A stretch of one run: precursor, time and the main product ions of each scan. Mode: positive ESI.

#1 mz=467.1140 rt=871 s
-----
97.1038   1
103.0871   1
111.0915   1
112.0629   1
171.1198   1
199.1709   1
200.1204   1
200.2421   6
201.1051   1
203.1279   1
291.9697   1
298.3109   9
298.3263   2
305.9891   1
316.7520   2
341.0592   3
367.0479   6
467.1147   100
-----

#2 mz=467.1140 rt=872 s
-----
102.0976   6
144.1436   3
200.2416   7
201.0581   3
213.2454   3
215.0715   3
229.2843   3
270.2992   5
271.0140   3
294.1846   3
298.3169   5
312.2735   3
325.0041   4
359.3415   3
396.3759   3
399.1811   4
432.3494   3
467.1136   100
-----

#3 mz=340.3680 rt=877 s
-----
74.0658   10
79.0600   14
81.0725   7
85.1052   10
88.0799   71
89.0846   9
93.0721   9
97.1088   11
100.0784   24
102.0816   10
102.0945   24
102.1020   7
116.1064   10
130.1257   7
144.1399   12
168.9678   8
200.2102   13
340.3674   100
-----

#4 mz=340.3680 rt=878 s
-----
69.0775   8
71.0518   5
77.0378   6
83.0531   7
85.1050   10
88.0739   32
88.0835   18
93.0755   12
97.1066   8
100.0755   11
102.0966   43
111.1261   5
120.9128   6
153.0776   5
228.2390   7
281.0536   6
296.3388   5
340.3657   100
-----

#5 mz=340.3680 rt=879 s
-----
69.0751   8
71.0901   24
74.0707   7
79.0578   9
83.0891   12
85.1056   8
88.0792   34
97.0678   7
97.1056   7
100.0809   12
102.0965   52
109.1044   7
116.1102   24
144.1429   7
199.2038   9
199.2413   13
298.3250   12
340.3662   100
-----

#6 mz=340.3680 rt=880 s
-----
74.0626   15
83.0871   9
84.0957   5
88.0301   7
88.0819   19
91.0584   5
93.0743   7
102.0952   30
107.0615   4
130.1282   5
138.1344   6
144.1447   5
150.1480   7
158.1609   6
170.1925   7
173.1327   4
200.2052   5
340.3718   100
-----

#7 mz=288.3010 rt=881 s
-----
57.0761   7
70.0699   30
71.0709   11
88.0802   100
89.0836   21
102.0954   11
106.0901   87
133.0163   7
142.1660   4
145.0117   8
178.9681   5
203.0154   11
242.2504   9
248.9911   12
250.9766   18
270.2868   21
271.2848   8
271.3085   8
-----

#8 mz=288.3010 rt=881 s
-----
70.0691   26
85.1036   7
88.0791   100
91.0588   9
106.0915   51
107.0921   18
117.9657   15
249.0047   9
250.9747   6
252.9599   5
288.3005   34
-----

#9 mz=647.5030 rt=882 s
-----
79.0582   21
81.0742   93
91.0590   18
93.0745   38
95.0902   69
105.0748   26
107.0898   43
109.1061   30
119.0904   19
121.1063   52
135.1216   19
147.1232   23
149.1378   22
183.0876   24
187.0823   77
225.0990   100
227.1141   28
251.1154   33
-----

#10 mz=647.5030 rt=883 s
-----
79.0583   21
81.0740   100
91.0584   22
93.0739   41
95.0902   70
105.0748   24
107.0900   44
109.1059   33
119.0897   29
121.1059   51
133.1059   23
135.1223   22
149.1376   28
183.0862   29
187.0824   72
225.0988   98
227.1138   36
251.1153   33
-----

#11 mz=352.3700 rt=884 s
-----
84.0835   1
86.1006   31
87.1066   2
156.1431   2
170.1563   1
352.3682   100
-----

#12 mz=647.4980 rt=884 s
-----
79.0588   25
81.0743   100
93.0741   38
95.0900   72
105.0748   24
107.0901   42
109.1058   43
119.0903   29
121.1059   56
133.1058   20
135.1221   22
147.1216   19
149.1387   24
183.0869   31
187.0819   76
225.0988   98
227.1152   36
251.1149   35
-----

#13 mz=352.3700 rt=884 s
-----
84.0855   2
86.1005   30
142.1263   3
156.1449   1
352.3678   100
-----

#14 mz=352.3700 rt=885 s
-----
86.1007   29
87.1017   2
140.1097   1
156.1442   2
170.1614   1
352.3681   100
-----

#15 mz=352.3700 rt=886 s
-----
84.0867   1
86.1006   26
142.1327   1
156.1442   2
352.3684   100
-----

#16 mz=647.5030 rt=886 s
-----
79.0589   19
81.0739   85
91.0592   18
93.0745   30
95.0896   66
105.0741   23
107.0902   43
109.1060   37
119.0904   20
121.1059   54
123.1215   18
133.1063   21
135.1216   23
183.0855   24
187.0818   61
225.0979   100
227.1156   34
251.1147   26
-----

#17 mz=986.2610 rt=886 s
-----
283.0545   1
986.2597   100
-----

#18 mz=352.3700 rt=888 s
-----
69.0733   2
84.0830   1
86.1009   28
87.1057   2
140.1108   2
142.1273   2
156.1448   3
170.1573   1
250.9756   2
270.0691   1
352.3680   100
-----

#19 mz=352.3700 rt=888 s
-----
86.1008   39
154.1248   2
231.0319   4
270.0830   2
352.3690   100
-----

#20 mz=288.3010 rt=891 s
-----
58.0714   6
68.0565   5
70.0693   45
71.0887   14
88.0799   100
89.0792   9
102.0956   16
106.0908   53
107.0914   5
160.1172   4
207.1184   4
228.2747   14
234.0962   10
250.9767   6
270.2819   7
288.3005   61
-----

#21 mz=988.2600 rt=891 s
-----
986.2631   4
988.2582   100
-----

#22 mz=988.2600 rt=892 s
-----
986.2556   3
988.2587   100
-----

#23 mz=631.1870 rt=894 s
-----
197.0399   1
203.1102   1
221.0840   1
252.1543   1
264.2791   1
269.0071   1
284.0576   2
357.0743   1
357.0906   1
358.0827   2
422.4591   1
511.7430   1
513.3882   2
542.3732   1
551.2346   1
580.3428   1
631.1890   100
-----

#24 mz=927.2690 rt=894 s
-----
281.0559   1
355.0849   1
669.7876   1
925.6328   1
927.2704   100
-----

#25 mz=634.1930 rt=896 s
-----
166.1661   1
306.9367   1
400.9932   1
497.1364   1
514.4109   1
617.8315   1
632.2017   1
634.1893   100
-----

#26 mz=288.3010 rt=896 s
-----
70.0700   73
88.0810   86
89.0839   19
102.0953   33
106.0897   100
107.0955   16
150.0758   8
178.9740   12
191.1033   9
203.0062   15
212.2106   8
222.9454   32
248.9970   24
250.9620   17
250.9801   28
270.2841   9
271.3017   11
288.2984   52
-----

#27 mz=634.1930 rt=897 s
-----
73.0508   2
88.0294   2
149.0448   2
209.0860   1
293.0109   1
331.9831   1
490.3709   1
514.4136   2
617.3478   2
632.1685   1
632.6054   2
634.1898   100
-----

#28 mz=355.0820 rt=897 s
-----
73.0505   33
88.0259   11
116.0586   44
178.9733   10
207.0067   7
222.9478   11
248.1878   11
250.9757   76
251.9780   39
252.9575   33
254.1322   8
254.9431   17
267.0117   100
267.0447   6
268.0085   20
268.9821   15
269.0085   16
285.0312   6
-----

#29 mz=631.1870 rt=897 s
-----
282.0660   1
283.0510   1
284.0595   1
345.0180   1
624.3457   1
631.1898   100
-----

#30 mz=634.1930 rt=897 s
-----
95.0890   1
225.0769   1
281.0534   1
293.2224   2
337.1729   2
384.9536   1
445.2825   1
452.4427   1
487.7036   1
494.1596   1
503.7980   1
508.3343   4
513.3958   4
536.5379   2
551.1221   1
554.4049   1
580.4030   2
634.1886   100
-----

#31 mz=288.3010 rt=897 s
-----
70.0670   40
71.0712   7
71.0893   9
88.0795   100
102.0974   21
104.0774   8
106.0908   93
178.9694   23
179.0068   7
205.0291   12
220.9695   7
226.2593   8
248.9976   11
250.9738   49
251.0063   8
267.9861   6
270.2817   16
288.3002   30
-----

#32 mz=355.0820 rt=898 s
-----
73.0505   89
74.0313   11
88.0270   41
113.0718   28
116.0563   29
148.1052   11
222.9342   12
222.9533   12
250.9776   97
251.9765   19
252.9475   17
252.9702   11
253.9565   12
267.0081   100
268.0056   18
268.9822   34
269.0089   38
288.2477   17
-----

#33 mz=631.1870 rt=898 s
-----
165.1595   2
204.0796   1
271.0010   1
289.1763   2
355.6883   1
541.3813   1
571.5152   1
609.5363   1
631.1874   100
-----

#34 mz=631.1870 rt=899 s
-----
84.0926   1
159.1181   1
269.0088   1
281.0478   2
284.0695   2
300.1059   1
305.9923   2
356.0243   1
370.4308   1
381.1907   1
424.4403   1
472.3081   1
513.3795   2
539.3616   3
545.2819   1
600.8272   1
620.1238   2
631.1909   100
-----

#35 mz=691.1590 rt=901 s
-----
691.1566   100
691.3757   1
691.4862   1
-----

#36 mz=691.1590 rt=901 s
-----
691.1566   100
691.3762   1
-----

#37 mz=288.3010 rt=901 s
-----
70.0687   39
71.0725   15
71.0897   9
85.1027   6
88.0805   100
98.9641   14
106.0899   95
150.0743   7
178.9766   7
186.1333   5
203.0002   6
205.0206   6
207.0045   12
222.9364   6
249.0042   8
250.9730   24
270.2832   6
288.2991   55
-----

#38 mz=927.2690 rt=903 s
-----
358.0762   1
927.2711   100
-----

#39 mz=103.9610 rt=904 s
-----
52.9386   14
62.9966   17
65.0431   79
77.0441   29
79.0578   14
80.0488   28
92.0528   100
93.0622   47
-----

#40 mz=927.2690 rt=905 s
-----
927.2701   100
927.6512   1
-----

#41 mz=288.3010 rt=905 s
-----
57.0710   4
70.0688   21
71.0718   5
71.0945   6
85.1023   7
86.0657   5
88.0799   100
90.0008   5
102.0994   4
106.0911   49
141.9646   6
196.9711   5
222.9384   9
249.0000   9
249.9829   4
250.9732   14
270.2797   6
288.3017   29
-----

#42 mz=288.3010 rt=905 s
-----
70.0697   44
71.0885   5
88.0794   100
102.1015   4
106.0905   48
107.0986   11
118.9925   6
126.9655   6
152.0847   4
178.9758   4
244.2729   5
270.2927   9
-----

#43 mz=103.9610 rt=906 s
-----
62.9082   17
65.0425   56
66.0225   16
66.0496   18
67.0545   35
80.0520   33
92.0551   100
93.0600   51
-----

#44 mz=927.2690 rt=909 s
-----
269.0039   1
927.2707   100
-----

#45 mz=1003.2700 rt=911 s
-----
329.2214   1
693.4868   2
694.5014   1
984.7191   1
985.7385   1
1001.7440   2
1003.2710   100
-----

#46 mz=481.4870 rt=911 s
-----
88.0796   25
240.2405   100
241.2442   16
242.2547   27
243.2572   4
-----

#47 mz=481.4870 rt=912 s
-----
88.0796   27
240.2400   100
241.2437   10
242.2557   31
-----

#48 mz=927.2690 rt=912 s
-----
283.0551   1
927.2678   100
-----

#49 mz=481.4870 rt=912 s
-----
88.0800   27
240.2396   100
241.2441   16
242.2557   32
-----

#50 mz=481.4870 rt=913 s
-----
88.0801   29
240.2404   100
241.2427   15
242.2555   32
243.2582   5
-----

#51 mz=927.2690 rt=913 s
-----
918.3795   1
927.2696   100
-----

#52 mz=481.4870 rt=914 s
-----
88.0799   28
240.2409   100
241.2439   12
242.2560   30
243.2621   5
-----

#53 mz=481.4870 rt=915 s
-----
88.0802   26
240.2404   100
241.2448   12
242.2555   29
243.2589   5
-----

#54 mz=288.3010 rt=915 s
-----
57.0740   5
58.0764   5
70.0692   54
85.1062   12
88.0805   90
102.0969   17
104.0719   7
106.0907   100
147.0334   6
206.0386   5
242.2596   10
248.9957   7
270.2960   15
288.2968   73
-----

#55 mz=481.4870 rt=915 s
-----
88.0800   28
240.2405   100
241.2437   14
242.2555   29
243.2605   4
-----

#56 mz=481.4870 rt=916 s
-----
88.0797   25
240.2406   100
241.2422   13
242.2560   36
-----

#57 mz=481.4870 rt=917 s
-----
88.0801   25
240.2406   100
241.2444   10
242.2558   30
-----

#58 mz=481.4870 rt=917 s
-----
88.0801   27
240.2408   100
241.2449   16
242.2570   33
243.2595   5
-----

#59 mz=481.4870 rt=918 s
-----
88.0793   27
240.2403   100
241.2442   14
242.2562   37
243.2608   5
-----

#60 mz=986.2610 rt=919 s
-----
282.0604   1
986.2603   100
-----
